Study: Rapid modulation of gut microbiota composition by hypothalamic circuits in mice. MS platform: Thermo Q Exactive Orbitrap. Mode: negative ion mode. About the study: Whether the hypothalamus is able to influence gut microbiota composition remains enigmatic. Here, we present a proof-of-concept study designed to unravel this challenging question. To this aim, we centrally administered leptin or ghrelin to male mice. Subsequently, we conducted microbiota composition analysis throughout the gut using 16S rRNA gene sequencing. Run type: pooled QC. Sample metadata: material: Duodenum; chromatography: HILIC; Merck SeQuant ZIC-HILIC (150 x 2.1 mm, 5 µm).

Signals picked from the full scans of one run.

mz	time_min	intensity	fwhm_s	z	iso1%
122.9865	14.73	4.7e4	26	-	-
140.0366	14.73	4.2e4	112	-	-
147.0310	14.79	7.6e4	67	-	-
129.0400	14.79	5.2e4	39	-	-
194.9894	14.79	4.9e4	167	-	-
165.0567	14.79	4.7e4	45	-	-
173.0829	14.79	3.4e4	29	-	-
158.0468	14.79	3.2e4	29	-	-
91.0276	14.84	4.6e5	68	-	-
267.1457	14.84	9.5e4	13	-	-
246.9877	14.84	6.8e4	212	-	-
373.9949	14.84	4.5e4	23	-	-
196.0549	14.84	3.7e4	26	-	-
209.0672	14.90	1.8e5	19	-	-
91.0173	14.90	9.2e4	29	-	-
253.1307	14.90	6.3e4	16	-	-
159.0787	14.90	5.7e4	32	-	-
286.0226	14.90	5.6e4	23	-	-
400.2788	14.90	5.6e4	22	-	-
177.0413	14.90	5.2e4	51	-	-
239.0774	14.90	3.4e4	39	-	-
71.0139	14.95	1.4e5	247	-	-
144.0677	14.95	4.4e4	35	-	-
329.2193	14.95	3.7e4	19	-	-
375.2754	14.95	3.0e4	45	-	-
68.9958	15.00	4.9e5	19	-	-
91.0281	15.00	3.1e5	19	-	-
228.9990	15.00	1.9e5	22	-	-
247.9884	15.00	3.6e4	23	-	-
118.0060	15.00	3.2e4	35	-	-
88.9886	15.06	8.3e4	119	-	-
229.9375	15.06	7.1e4	58	-	-
103.0048	15.06	6.9e4	61	-	-
135.0197	15.06	6.0e4	35	-	-
233.9303	15.06	4.6e4	58	-	-
244.9854	15.06	4.0e4	67	-	-
186.9344	15.06	3.2e4	39	-	-
162.8951	15.06	2.3e4	22	-	-
164.9485	15.11	3.5e5	29	-	-
248.9218	15.11	2.3e5	26	-	-
181.9386	15.11	2.2e5	29	-	-
216.9099	15.11	2.0e5	13	-	-
280.0260	15.11	1.4e5	19	-	-
187.9425	15.11	1.4e5	32	-	-
98.9569	15.11	1.0e5	19	-	-
186.9302	15.11	9.1e4	22	-	-
124.9851	15.11	7.7e4	29	-	-
348.0138	15.11	7.2e4	16	-	-
154.9198	15.11	6.6e4	32	-	-
155.0474	15.11	6.4e4	54	-	-
196.8854	15.11	6.1e4	19	-	-
158.9920	15.11	4.2e4	138	-	-
233.9356	15.11	3.4e4	19	-	-
327.2337	15.11	2.8e4	32	-	-
175.0257	15.16	1.2e5	61	-	-
254.9168	15.16	6.6e4	22	-	-
118.9053	15.16	5.3e4	292	-	-
249.9423	15.16	4.9e4	113	-	-
159.9663	15.16	4.4e4	135	-	-
175.9821	15.16	4.4e4	22	-	-
171.0672	15.16	2.9e4	13	-	-
157.9772	15.22	2.4e5	177	-	-
254.0151	15.22	4.7e4	103	-	-
121.0056	15.22	3.6e4	26	-	-
299.9187	15.22	2.5e4	26	-	-
221.9030	15.22	2.2e4	16	-	-
130.9584	15.27	1.2e5	64	-	-
286.1881	15.27	7.2e4	19	-	-
134.0009	15.27	5.0e4	51	-	-
212.8853	15.27	4.6e4	54	-	-
153.0315	15.27	4.5e4	70	-	-
74.0249	15.27	4.3e4	61	-	-
143.0361	15.27	4.2e4	45	-	-
316.9479	15.27	3.6e4	70	-	-
90.9767	15.27	3.1e4	19	-	-
264.8719	15.27	3.0e4	19	-	-
129.9374	15.27	2.8e4	32	-	-
135.9721	15.32	6.4e4	35	-	-
243.8993	15.32	5.0e4	22	-	-
186.8983	15.32	4.8e4	16	-	-
138.8614	15.32	3.9e4	119	-	-
141.0204	15.32	3.5e4	32	-	-
149.0477	15.32	3.3e4	61	-	-
219.9637	15.32	2.8e4	19	-	-
185.0132	15.32	2.4e4	32	-	-
187.0985	15.38	4.8e4	125	-	-
158.0831	15.38	4.3e4	45	-	-
88.0412	15.38	3.9e4	38	-	-
132.9555	15.38	3.8e4	48	-	-
91.0144	15.43	1.3e5	83	-	-
182.9977	15.43	1.2e5	119	-	-
126.0209	15.43	8.8e4	42	-	-
232.9358	15.43	6.4e4	45	-	-
115.0161	15.43	5.0e4	93	-	-
61.9898	15.48	5.8e4	71	-	-
144.0676	15.48	4.3e4	29	-	-
172.9587	15.54	1.6e5	74	-	-
62.9853	15.54	5.7e4	61	-	-
286.9116	15.54	3.5e4	103	-	-
68.9958	15.59	4.5e5	32	-	-
